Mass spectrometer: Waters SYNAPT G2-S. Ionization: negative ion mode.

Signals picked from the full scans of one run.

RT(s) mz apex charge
261 386.153 3.1e2 -
261 274.884 2.3e2 -
264 175.074 4.2e2 -
264 259.117 3.2e2 -
269 389.144 8.4e2 -
269 455.190 5.5e2 -
269 489.136 5.0e2 -
269 144.044 4.4e2 -
269 473.102 3.8e2 -
272 541.261 6.0e2 -
272 487.085 4.4e2 -
272 339.142 4.0e2 -
272 157.012 2.6e2 -
277 447.222 9.6e2 -
277 277.164 4.6e2 -
281 178.978 2.6e2 -
281 210.949 2.2e2 -
285 161.926 3.3e2 -
289 401.182 3.6e2 -
289 451.158 3.6e2 -
289 146.938 3.0e2 -
292 457.168 4.1e2 -
292 187.097 1.2e2 -
297 254.925 5.2e2 -
297 329.872 3.4e2 -
297 375.876 3.2e2 -
297 102.971 1.8e2 -
300 387.200 4.8e2 -
300 520.907 3.8e2 -
300 259.181 3.7e2 -
300 211.908 2.6e2 -
300 397.002 1.4e2 -
305 378.917 4.9e2 -
305 339.865 4.1e2 -
305 253.106 3.2e2 -
305 445.169 1.7e2 -
309 567.071 6.1e2 -
309 446.904 3.6e2 -
309 186.940 3.2e2 -
309 225.113 2.6e2 -
309 241.899 2.0e2 -
313 272.096 7.5e2 -
313 403.162 6.8e2 -
313 452.921 4.7e2 -
313 166.088 3.2e2 -
313 240.904 2.7e2 -
313 398.862 2.6e2 -
313 248.909 2.0e2 -
313 164.927 1.9e2 -
313 459.828 1.4e2 -
317 387.168 9.1e2 -
317 151.923 8.9e2 -
317 365.886 3.5e2 -
317 371.900 3.3e2 -
317 429.138 2.8e2 -
317 143.936 2.2e2 -
317 290.886 2.1e2 -
317 328.901 1.5e2 -
320 310.929 6.0e2 -
320 254.917 4.8e2 -
320 317.879 3.7e2 -
320 443.862 2.9e2 -
320 146.934 2.7e2 -
320 441.175 2.6e2 -
320 297.900 2.1e2 -
320 237.908 1.8e2 -
320 523.217 1.6e2 -
325 180.973 9.4e2 -
325 384.934 7.7e2 -
325 243.879 7.5e2 -
325 167.918 4.8e2 -
325 273.043 4.3e2 -
325 407.848 4.0e2 -
325 162.893 1.9e2 -
325 154.948 1.6e2 -
328 289.885 9.2e2 -
328 274.110 6.6e2 -
328 381.117 5.0e2 -
328 102.957 4.5e2 -
328 149.908 3.8e2 -
328 271.875 3.0e2 -
328 158.978 3.0e2 -
328 420.839 2.6e2 -
328 114.934 1.8e2 -
333 222.082 3.8e2 -
333 181.086 2.9e2 -
333 465.843 2.6e2 -
337 473.102 4.0e2 -
337 533.833 2.2e2 -
337 166.910 2.1e2 -
341 471.187 8.1e2 -
341 573.192 4.8e2 -
341 175.959 2.6e2 -
341 171.103 2.2e2 -
345 274.884 4.0e2 -
345 173.871 1.8e2 -
348 207.066 8.2e2 -
348 451.159 5.0e2 -
348 375.165 3.7e2 -
353 289.067 5.2e2 -
353 477.134 3.7e2 -
353 391.160 3.2e2 -
353 238.932 2.3e2 -
356 444.182 8.9e2 -
356 386.151 6.0e2 -
356 134.061 5.7e2 -
356 445.171 4.8e2 -
361 523.141 7.5e2 -
361 449.142 6.6e2 -
365 429.193 8.8e2 -
365 291.083 4.1e2 -
365 359.134 4.0e2 -
365 275.094 3.6e2 -
370 499.179 6.4e2 -
370 447.127 5.3e2 -
370 479.151 4.1e2 -
373 429.139 5.8e2 -
373 435.127 5.0e2 -
373 463.221 4.5e2 -
373 369.064 4.4e2 -
373 473.199 4.3e2 -
377 497.161 9.1e2 -
377 475.217 7.8e2 -
377 565.188 3.7e2 -
381 493.165 3.0e2 -
385 503.246 9.1e2 -
385 591.241 7.5e2 -
385 285.170 5.7e2 -
385 471.163 5.1e2 -
385 362.162 4.4e2 -
385 489.235 3.6e2 -
385 209.118 3.4e2 -
385 543.243 3.0e2 -
390 157.013 6.8e2 -
390 501.234 6.0e2 -
390 103.004 4.7e2 -
393 449.178 7.6e2 -
393 415.160 6.5e2 -
393 533.294 6.3e2 -
393 259.155 4.7e2 -
393 311.149 4.6e2 -
393 517.301 4.2e2 -
393 321.130 3.2e2 -
398 401.180 9.3e2 -
398 237.111 8.6e2 -
398 314.142 8.0e2 -
398 367.210 6.8e2 -
398 371.242 4.8e2 -
398 369.171 4.1e2 -
398 481.167 4.0e2 -
398 405.208 3.7e2 -
402 567.280 8.3e2 -
402 531.277 5.0e2 -
402 513.229 2.8e2 -
405 162.023 8.6e2 -
405 369.227 5.8e2 -
405 552.242 5.5e2 -
405 265.107 4.8e2 -
405 553.263 3.7e2 -
410 469.203 9.5e2 -
410 451.194 7.0e2 -
410 519.313 6.5e2 -
410 353.198 5.1e2 -
410 239.164 3.2e2 -
413 333.154 7.3e2 -
413 501.303 7.2e2 -
413 351.179 5.0e2 -
413 501.269 4.9e2 -
413 537.265 3.6e2 -
413 463.194 3.2e2 -
413 487.288 2.6e2 -
413 361.164 2.5e2 -
418 299.186 7.0e2 -
418 281.620 6.3e2 -
418 514.300 5.9e2 -
418 232.058 4.7e2 -
422 187.097 5.8e2 -
422 641.351 5.0e2 -
422 443.263 4.5e2 -
422 325.200 3.5e2 -
422 323.186 3.4e2 -
422 327.217 3.0e2 -
426 625.354 7.4e2 -
426 485.236 6.3e2 1
426 457.242 5.5e2 -
426 457.209 4.6e2 -
426 341.196 3.5e2 -
426 489.209 3.3e2 -
426 310.931 3.1e2 -
430 446.246 3.5e2 -
433 323.149 7.3e2 -
433 517.297 6.9e2 -
433 351.217 6.7e2 -
433 372.171 5.2e2 -
433 297.171 3.9e2 -
433 267.159 3.0e2 -
433 457.279 2.8e2 -
433 275.128 2.4e2 -
438 333.191 8.9e2 -
438 353.232 6.5e2 -
438 243.160 4.7e2 -
438 345.132 3.7e2 -
438 520.910 3.4e2 -
438 503.319 2.4e2 -
442 469.241 5.0e2 -
442 445.278 3.5e2 -
442 459.261 3.0e2 -
442 237.149 2.3e2 -
446 471.258 8.4e2 -
446 395.171 3.4e2 -
446 351.162 2.3e2 -
446 166.910 2.3e2 -
450 183.139 9.6e2 -
450 439.156 6.8e2 -
450 493.244 4.2e2 -
450 307.153 2.8e2 -
450 479.261 2.7e2 -
455 289.623 4.5e2 -
455 269.175 4.4e2 -
455 465.204 3.0e2 -
455 256.847 2.6e2 -
458 381.226 5.9e2 -
458 619.292 5.3e2 -
458 192.929 4.3e2 -
458 469.278 3.6e2 -
462 100.926 3.4e2 -
462 256.844 2.6e2 -
462 146.960 2.3e2 -
466 361.164 5.0e2 -
466 395.244 3.1e2 -
466 194.924 2.1e2 -
470 393.171 9.0e2 -
470 240.908 4.1e2 -
475 465.210 7.9e2 -
475 396.889 3.8e2 -
475 238.931 3.0e2 -
475 306.919 1.9e2 -
483 266.150 4.7e2 -
483 192.910 2.4e2 -
486 485.275 8.2e2 -
486 333.132 2.6e2 -
490 231.931 2.4e2 -
490 546.831 1.9e2 -
490 196.904 1.7e2 -
494 269.130 7.2e2 -
494 529.303 6.5e2 -
494 313.237 4.8e2 -
498 150.915 5.5e2 -
498 411.236 5.5e2 -
498 146.923 3.6e2 -
498 196.921 2.5e2 -
498 229.179 2.5e2 -
498 196.908 1.8e2 -
503 600.855 2.1e2 -
503 168.989 1.9e2 -
506 473.280 8.5e2 1
506 330.899 3.4e2 -
506 311.222 2.9e2 -
511 233.154 8.0e2 -
511 187.942 3.2e2 -
511 174.863 2.9e2 -
514 349.205 4.0e2 -
518 279.162 4.3e2 -
518 176.860 1.8e2 -
518 362.817 1.4e2 -
522 285.243 3.5e2 -
522 241.180 3.3e2 -
526 343.248 8.9e2 -
526 309.173 7.5e2 -
526 315.253 7.3e2 -
526 135.971 1.4e2 -
526 166.911 1.4e2 -
531 257.212 7.0e2 -
534 269.211 8.6e2 -
534 398.885 3.7e2 -
534 240.910 3.4e2 -
534 267.142 2.8e2 -
534 148.920 2.6e2 -
534 179.055 2.4e2 -
542 260.916 3.4e2 -
542 187.098 1.9e2 -
546 264.160 8.6e2 -
546 255.196 7.9e2 -
546 312.172 2.5e2 -
550 416.318 2.4e2 -
554 407.185 6.7e2 -
554 421.226 2.8e2 -
559 146.938 7.1e2 -
559 328.903 6.5e2 -
559 102.949 4.3e2 -
559 231.930 2.3e2 -
562 396.890 7.2e2 -
562 177.903 5.0e2 -
562 682.808 3.9e2 -
562 462.876 3.0e2 -
562 358.848 2.5e2 -
562 550.815 1.9e2 -
567 165.979 6.9e2 -
567 283.226 5.0e2 -
567 353.200 4.9e2 -
567 294.831 4.8e2 -
567 750.795 4.8e2 -
567 468.818 3.2e2 -
567 250.840 3.2e2 -
567 598.849 3.1e2 -
567 378.274 2.7e2 -
567 275.026 2.5e2 -
567 604.791 2.4e2 -
567 794.700 1.8e2 -
567 736.759 1.7e2 -
570 114.934 8.6e2 -
570 782.737 7.7e2 -
570 256.845 7.2e2 -
570 258.915 7.2e2 -
570 104.954 5.0e2 -
570 784.739 3.7e2 -
570 758.738 3.3e2 -
570 300.811 2.9e2 -
570 464.877 2.5e2 -
570 365.231 2.5e2 -
570 316.779 2.0e2 -
574 546.833 6.0e2 -
574 834.756 5.7e2 -
574 154.947 5.0e2 -
574 199.851 4.5e2 -
574 275.886 4.5e2 -
574 614.818 4.4e2 -
574 307.157 3.6e2 -
574 316.874 3.0e2 -
574 412.862 2.9e2 -
574 384.770 2.8e2 -
574 824.721 2.8e2 -
574 616.826 2.5e2 -
574 794.739 2.2e2 -
574 318.874 2.1e2 -
574 684.740 2.0e2 -
579 118.927 7.8e2 -
579 510.793 5.6e2 -
579 510.880 4.8e2 -
579 271.229 4.3e2 -
579 195.906 4.0e2 -
579 814.769 3.9e2 -
579 808.824 3.9e2 -
579 134.061 3.8e2 -
579 294.828 3.7e2 -
579 662.740 3.2e2 -
579 376.902 2.9e2 -
579 138.910 2.6e2 -
579 632.796 2.3e2 -
579 223.840 2.2e2 -
582 222.840 9.2e2 -
582 190.928 8.8e2 -
582 562.806 8.4e2 -
582 478.847 7.0e2 -
582 630.793 6.7e2 -
582 698.781 5.0e2 -
582 308.916 4.6e2 -
582 848.721 4.6e2 -
582 712.747 2.4e2 -
582 318.950 2.2e2 -
582 766.752 2.2e2 -
582 254.907 2.1e2 -
582 796.694 2.1e2 -
582 620.763 2.0e2 -
582 732.813 1.8e2 -
587 442.806 5.0e2 -
587 782.741 4.8e2 -
587 433.188 4.5e2 -
587 272.882 4.0e2 -
587 730.725 3.9e2 -
587 814.683 3.7e2 -
587 246.038 2.5e2 -
587 196.902 2.5e2 -
587 180.899 2.4e2 -
587 748.729 2.2e2 -
587 716.755 2.2e2 -
587 183.013 2.0e2 -
591 426.832 9.2e2 -
591 416.875 8.7e2 -
591 740.841 8.3e2 -
591 290.858 7.1e2 -
591 145.924 7.1e2 -
591 594.840 7.0e2 -
591 494.819 7.0e2 -
591 714.752 6.4e2 -
591 374.814 6.4e2 -
591 542.825 5.2e2 -
591 170.943 5.2e2 -
591 696.772 4.8e2 -
591 646.766 4.5e2 -
591 102.932 4.4e2 -
591 292.986 4.4e2 -
591 432.846 4.0e2 -
591 724.868 3.5e2 -
591 628.783 3.3e2 -
591 664.824 3.3e2 -
591 171.947 2.9e2 -
591 840.701 2.8e2 -
591 284.841 2.7e2 -
591 265.904 2.5e2 -
